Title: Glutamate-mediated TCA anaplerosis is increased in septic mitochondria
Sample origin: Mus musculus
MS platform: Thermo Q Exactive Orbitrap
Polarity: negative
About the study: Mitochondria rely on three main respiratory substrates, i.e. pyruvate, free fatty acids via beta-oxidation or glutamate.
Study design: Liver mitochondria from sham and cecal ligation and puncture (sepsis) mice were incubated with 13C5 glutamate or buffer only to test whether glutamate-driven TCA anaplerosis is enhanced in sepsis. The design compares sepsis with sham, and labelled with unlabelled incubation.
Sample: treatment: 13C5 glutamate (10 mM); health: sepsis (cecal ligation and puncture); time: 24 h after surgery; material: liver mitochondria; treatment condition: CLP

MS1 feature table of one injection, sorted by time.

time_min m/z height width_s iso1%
19.51 174.993 3.2e5 24 -
19.51 301.115 2.4e5 18 -
19.51 236.993 2.0e5 17 -
19.52 155.072 4.4e5 29 -
19.52 715.400 2.6e5 11 38
19.52 339.000 2.4e5 20 -
19.53 381.011 1.3e6 22 11
19.53 317.093 4.2e5 26 -
19.53 325.018 2.0e5 23 -
19.54 299.007 2.3e6 23 -
19.54 189.009 1.0e6 23 6
19.54 463.014 4.3e5 21 14
19.54 359.016 2.1e5 14 -
19.55 103.040 4.1e6 3 -
19.55 189.980 2.6e5 21 -
19.56 245.035 3.2e5 23 -
19.56 399.097 2.4e5 24 24
19.57 202.988 5.9e5 22 -
19.59 261.030 3.1e5 26 -
19.63 116.929 5.9e5 182 -
19.63 130.945 2.1e5 134 -
19.64 185.044 1.3e6 121 -
19.64 169.049 4.7e5 131 -
19.70 99.926 2.0e5 133 -
19.75 93.035 8.3e5 14 7
19.76 170.083 1.3e6 18 8
19.76 137.025 1.2e6 14 7
19.76 136.041 4.3e5 535 -
19.76 240.125 3.0e5 15 13
19.76 356.257 2.3e5 21 -
19.76 119.035 2.0e5 19 -
19.81 127.015 1.4e6 108 -
19.81 115.921 1.0e6 40 -
19.81 171.067 8.3e5 11 8
19.81 126.905 4.7e5 156 -
19.82 127.077 6.0e5 12 9
19.82 135.046 2.8e5 22 -
19.85 103.040 4.6e6 2 -
19.94 296.185 3.9e5 108 -
19.97 267.047 2.2e5 90 -
20.02 96.960 2.0e6 125 -
20.03 357.313 2.1e5 26 -
20.07 119.035 2.2e5 11 -
20.13 311.141 1.8e6 15 20
20.21 221.140 5.9e5 80 -
20.21 119.035 2.2e5 4 -
20.25 214.182 3.7e6 152 -
20.26 169.088 4.0e5 31 -
20.28 183.103 4.6e5 14 -
20.28 200.946 3.8e5 99 -
20.30 241.074 3.0e5 8 15
20.32 282.949 2.2e5 82 -
20.35 172.098 6.5e5 102 10
20.40 144.103 7.7e5 59 -
20.44 197.096 2.1e5 59 -
20.46 321.229 3.7e5 73 20
20.48 244.156 3.0e6 14 14
20.49 145.087 3.0e6 89 -
20.51 326.160 2.5e5 11 16
20.53 203.130 1.1e6 93 -
20.54 213.965 5.2e5 8 8
20.57 119.035 2.2e5 18 -
20.64 390.172 6.6e5 11 18
20.64 404.188 5.1e5 11 16
20.66 103.040 5.1e6 6 -
20.66 198.114 1.8e6 12 10
20.68 187.098 1.8e6 4 -
20.73 300.219 3.6e5 15 21
20.73 228.198 2.8e5 137 -
20.74 686.142 8.8e5 8 24
20.74 708.124 3.3e5 8 23
20.77 103.040 4.7e6 4 -
20.77 187.098 4.4e6 10 10
20.77 125.098 7.1e5 25 -
20.77 291.084 4.1e5 10 14
20.78 209.080 1.9e6 10 10
20.80 151.077 2.9e5 10 -
20.86 115.921 9.3e5 94 -
20.87 119.035 2.3e5 17 -
20.93 141.093 1.7e6 74 -
20.94 411.397 3.8e5 19 -
20.97 193.085 7.3e5 17 -
20.97 280.160 3.4e5 134 -
20.99 253.107 2.7e6 18 12
20.99 285.133 8.3e5 22 -
21.00 335.110 5.3e5 19 15
21.01 135.046 3.6e6 2 -
21.01 183.103 2.6e5 14 -
21.02 145.087 2.7e6 41 -
21.02 113.098 3.3e5 12 -
21.06 217.049 1.5e6 8 11
21.06 256.229 1.2e6 18 15
21.06 186.114 6.4e5 14 10
21.09 110.976 2.4e6 129 -
21.09 165.980 2.4e5 16 -
21.10 244.156 9.1e5 14 13
21.14 386.231 2.2e5 10 -
21.18 209.068 2.5e5 111 -
21.21 125.061 2.6e5 28 -
21.21 287.243 2.5e5 124 -
21.21 84.991 2.4e5 6 -
21.23 269.089 3.4e5 104 -
21.23 173.119 3.0e5 9 -
21.25 119.035 2.0e5 3 -
21.31 173.130 2.2e5 142 -
21.32 168.067 3.3e5 35 -
21.37 399.324 1.3e6 32 -
21.40 339.303 9.2e5 32 -
21.40 214.146 3.4e5 11 -
21.40 119.035 2.0e5 10 -
21.41 375.280 2.7e5 22 -
21.43 400.328 3.0e5 29 -
21.43 340.306 2.2e5 27 -
21.46 357.313 3.8e5 14 -
21.49 197.119 9.1e5 15 12
21.49 119.035 2.3e5 5 -
21.49 372.215 2.0e5 8 21
21.50 139.077 8.3e5 11 11
21.50 227.130 2.5e5 12 16
21.55 499.414 8.2e5 19 -
21.56 159.100 5.5e5 4 -
21.58 159.106 7.4e5 5 -
21.58 500.417 2.6e5 17 17
21.62 728.152 3.1e5 7 35
21.65 505.203 2.1e5 15 -
21.66 405.113 3.2e5 21 -
21.67 323.110 1.3e6 17 -
21.67 88.049 7.8e5 6 10
21.67 101.025 5.5e5 7 -
21.68 319.214 5.0e6 10 18
21.68 523.289 1.6e6 10 28
21.69 705.379 4.7e5 9 32
21.69 279.053 2.2e5 13 -
21.70 159.107 1.4e6 5 3
21.70 423.199 9.6e5 13 22
21.70 127.015 8.0e5 6 -
21.70 244.081 7.0e5 22 10
21.70 217.062 4.3e5 16 -
21.70 605.291 3.1e5 11 -
21.71 159.110 2.7e5 10 15
21.81 285.133 4.8e5 30 15
21.81 142.124 2.4e5 12 -
21.81 159.110 2.2e5 2 -
21.86 245.097 7.7e5 8 13
21.91 122.025 8.7e5 466 -
21.91 184.099 6.1e5 10 -
21.92 186.114 9.1e5 15 10
21.92 159.107 3.5e5 6 -
21.92 256.120 2.8e5 10 16
21.98 115.077 2.4e5 14 -
21.98 119.035 2.1e5 8 -
21.99 103.040 4.6e6 17 -
21.99 145.087 2.5e6 74 8
22.02 159.107 3.4e5 8 -
22.02 230.141 2.0e5 13 -
22.05 183.005 2.0e5 8 -
22.09 197.119 5.5e5 17 11
22.10 201.114 2.4e5 9 -
22.12 139.077 5.8e5 18 11
22.13 159.107 2.8e5 12 -
22.13 119.035 2.1e5 25 -
22.18 357.313 2.2e6 15 21
22.18 517.424 4.6e5 18 -
22.19 103.040 3.9e6 5 -
22.19 207.013 1.2e6 8 9
22.19 214.146 2.5e5 15 11
22.24 158.119 8.4e5 62 11
22.24 218.141 8.2e5 177 13
22.36 208.135 2.8e5 15 -
22.37 144.103 4.2e5 19 -
22.37 126.905 3.3e5 302 -
22.37 297.219 2.2e5 11 21
22.40 240.161 2.9e5 11 -
22.40 225.114 2.2e5 9 -
22.41 242.177 2.4e5 8 19
22.43 228.161 7.2e5 12 15
22.43 216.125 4.5e5 8 14
22.44 173.082 3.6e6 9 9
22.45 255.086 1.1e6 8 -
22.45 337.089 2.4e5 8 18
22.46 85.030 3.1e5 14 -
22.47 156.103 2.8e6 5 -
22.49 213.016 2.4e5 7 -
22.51 156.103 4.4e6 3 -
22.53 103.040 5.0e6 4 -
22.54 170.119 2.1e5 19 -
22.56 103.040 4.9e6 4 -
22.56 128.108 1.1e6 10 6
22.56 294.133 3.2e5 8 -
22.59 388.272 6.0e5 14 20
22.59 274.167 2.0e5 13 19
22.60 288.183 4.2e6 12 14
22.60 89.025 7.7e5 310 -
22.60 75.009 7.0e5 322 -
22.60 101.025 6.6e5 295 5
22.60 105.038 5.4e5 241 -
22.60 198.114 3.7e5 10 12
22.60 244.156 3.6e5 29 -
22.60 264.138 3.1e5 11 -
22.64 173.119 2.8e5 8 -
22.64 228.198 2.0e5 127 -
22.70 103.040 3.3e6 4 -
22.71 279.082 1.3e6 6 13
22.73 143.072 2.4e5 15 -
22.76 159.107 2.2e5 15 -
22.84 103.040 4.0e6 4 -
22.84 240.125 1.1e6 8 12
22.85 388.229 3.9e5 11 24
22.86 448.251 2.0e5 11 24
22.89 284.224 1.0e6 14 16
22.89 201.114 6.4e5 9 12
22.89 548.340 2.8e5 11 28
22.93 103.040 4.4e6 8 -
22.93 168.990 1.2e6 4 -
22.93 127.015 1.1e6 75 5
22.93 242.141 4.6e5 9 13
22.93 393.290 4.0e5 12 23
22.93 196.062 2.2e5 8 -
22.94 357.313 4.7e6 15 21
22.94 517.424 9.0e5 12 29
22.94 314.235 4.0e5 8 21
22.94 241.157 2.1e5 15 -
22.97 159.107 2.2e5 7 -
23.00 209.167 1.4e6 4 -
23.01 321.045 3.0e5 5 21
23.01 168.986 2.6e5 2 -
23.01 154.088 1.3e6 6 9
23.01 168.986 4.1e5 6 -
23.03 201.125 1.2e6 12 9
23.04 146.988 1.1e6 7 -
23.04 127.015 8.9e5 3 -
23.04 196.135 8.8e5 5 -
23.04 101.002 3.1e5 4 -
23.04 390.287 2.4e5 14 -
23.05 426.967 4.0e6 5 9
23.05 294.983 3.0e6 8 8
23.05 448.949 1.0e6 5 10
23.05 376.987 8.9e5 7 -
23.05 556.120 2.6e5 4 21
23.05 395.073 2.5e5 7 17
23.06 458.990 2.2e5 7 -
23.07 154.088 1.1e6 5 -
23.07 86.061 2.3e5 30 -
23.08 168.986 6.0e5 6 -
23.08 168.995 2.3e5 9 -
23.10 290.198 2.0e5 16 -
23.12 229.145 2.2e5 20 -
23.15 103.040 4.0e6 6 -
23.15 127.015 1.1e6 306 -
23.15 121.030 7.8e5 422 -
23.16 196.135 2.6e6 12 12
23.19 369.277 4.4e5 12 24
23.19 191.156 3.8e5 11 14
23.21 352.248 3.0e5 15 23
23.22 274.203 6.4e5 13 14
23.23 226.146 3.1e6 12 12
23.23 142.124 5.1e5 17 -
23.23 182.083 2.4e5 10 -
23.23 149.061 2.2e5 7 -
23.27 370.273 2.0e5 10 -
23.30 232.045 4.8e6 9 13
23.30 590.358 2.2e5 9 36
23.33 209.130 1.9e6 9 13
23.35 185.130 3.2e5 11 -
23.36 103.040 4.0e6 12 -
23.37 185.119 5.5e5 14 -
23.39 228.161 2.0e6 9 14
23.40 284.224 5.4e5 13 18
23.42 231.115 4.5e5 6 12
23.43 249.125 2.8e5 6 16
23.44 285.256 3.9e5 78 21
23.47 212.980 3.3e6 9 -
23.47 258.136 4.9e5 8 11
23.47 199.044 3.7e5 5 -
23.47 214.146 2.0e5 14 -
23.48 340.306 2.1e6 15 10
23.50 400.328 2.9e6 15 12
23.50 443.351 4.2e5 15 -
23.54 103.040 4.3e6 6 -
23.54 375.280 2.8e6 13 18
23.54 499.414 2.7e6 17 28
23.54 385.309 6.2e5 15 -
23.54 402.299 2.4e5 15 -
23.58 224.130 3.0e5 11 -
23.59 169.088 2.2e5 9 -
23.60 370.273 2.0e5 10 -
23.62 228.125 9.2e5 8 12
23.64 73.030 9.5e5 3 -
23.66 376.137 4.1e5 7 17
23.67 168.990 3.8e6 2 -
23.67 294.133 1.5e6 8 13
23.67 73.030 1.3e6 4 4
23.67 552.440 4.7e5 7 33
23.69 213.114 3.3e5 5 12
23.70 173.119 4.2e5 7 8
23.71 200.130 3.8e5 15 -
23.73 259.089 2.2e5 7 -
23.75 353.282 1.9e6 10 23
23.76 103.040 4.1e6 56 -
23.76 168.990 3.2e6 5 -
23.76 245.140 5.8e5 14 13
23.76 127.077 2.7e5 14 -
23.78 201.114 9.3e5 16 -
23.79 270.172 2.5e5 13 25
23.84 566.456 4.2e5 9 40
23.84 436.221 3.4e5 8 19
23.85 475.281 1.0e6 6 25
23.85 170.119 9.0e5 8 10
23.85 408.238 5.0e5 8 24
23.85 352.175 2.4e5 7 -
23.86 453.299 7.1e5 6 22
23.86 227.143 5.4e5 7 -
23.86 254.141 3.3e5 9 16
23.86 386.256 2.6e5 8 22
23.86 311.124 2.6e5 9 -
23.86 472.156 2.1e5 9 28
23.87 390.152 1.2e6 9 19
23.87 296.188 2.5e5 5 23
23.89 226.152 5.1e5 3 -
23.89 388.272 2.2e5 9 -
23.89 226.155 2.1e5 6 -
23.91 299.027 2.5e5 9 -
23.97 197.119 2.7e5 12 -
23.98 281.188 2.1e5 9 -
23.99 211.130 2.4e5 15 -
24.00 212.138 4.7e6 16 4
24.00 140.080 3.2e6 16 5
24.00 293.138 7.7e5 13 -
24.00 211.140 2.0e5 16 -
24.04 128.108 2.3e6 20 -
24.05 442.319 2.0e5 8 27
24.07 194.156 7.0e5 8 12
24.08 342.230 5.2e5 9 20
24.08 318.185 2.4e5 8 -
24.10 97.066 2.9e5 15 -
24.10 71.050 2.7e5 13 -
24.10 99.045 2.4e5 16 -
24.13 85.030 2.7e6 15 4
24.13 213.142 3.0e5 16 -
24.13 230.987 2.8e5 6 -
24.15 185.119 5.9e5 12 11
24.17 215.130 7.9e5 8 11
24.17 276.129 2.3e5 6 -
24.23 125.098 9.1e5 58 -
24.24 196.099 1.3e6 9 11
24.26 243.172 8.5e5 13 13
24.27 339.303 3.5e6 17 22
24.30 399.324 3.8e6 19 23
24.30 266.177 1.7e6 9 17
24.30 207.151 3.7e5 12 17
24.31 288.183 4.0e6 10 15
24.31 353.282 7.1e5 10 24
24.31 200.166 3.7e5 9 10
24.31 282.172 2.8e5 11 -
24.33 375.280 7.6e5 18 -
24.33 249.125 4.4e5 6 10
24.33 264.138 4.0e5 9 -
24.33 204.104 2.2e5 6 -
24.34 96.960 9.8e5 195 -
24.34 499.414 4.3e5 18 -
24.34 231.115 3.6e5 6 -
24.34 377.277 2.4e5 17 -
24.34 443.351 2.3e5 14 -
24.35 343.261 1.8e6 11 20
24.35 283.240 6.1e5 12 18
24.36 212.166 8.8e5 10 14
24.36 221.083 2.3e5 12 -
24.37 355.261 8.3e5 12 22
24.39 295.240 2.6e5 11 22
24.40 215.130 7.9e5 8 14
24.40 237.112 2.3e5 7 -
24.40 339.182 2.2e5 6 20
24.41 241.107 2.5e6 61 -
24.41 227.130 1.0e6 8 12
24.41 140.109 3.2e5 18 -
24.41 214.146 2.0e5 19 -
24.42 300.255 2.4e6 10 18
24.44 358.261 4.1e5 9 23
24.45 345.017 5.5e5 100 9
24.46 157.087 5.0e5 8 -
24.48 216.161 1.7e6 13 12
24.49 223.021 2.4e6 171 -
24.49 305.024 1.6e6 171 -
24.50 263.014 4.7e5 60 8
24.52 181.010 2.4e5 61 -
24.54 230.177 4.0e5 16 14
24.57 217.145 7.1e5 8 -
24.57 206.119 2.4e5 12 -
24.58 242.177 1.2e6 9 14
24.62 170.156 1.0e6 9 10
24.62 324.144 8.0e5 8 17
24.62 129.092 4.8e5 9 10
24.63 366.264 3.8e6 9 20
24.63 448.268 8.6e5 9 26
24.63 494.336 3.9e5 9 22
24.63 569.529 3.0e5 6 42
24.64 240.161 1.1e6 9 14
24.64 208.135 7.6e5 10 14
24.64 144.103 4.4e5 15 -
24.64 446.387 2.2e5 9 33
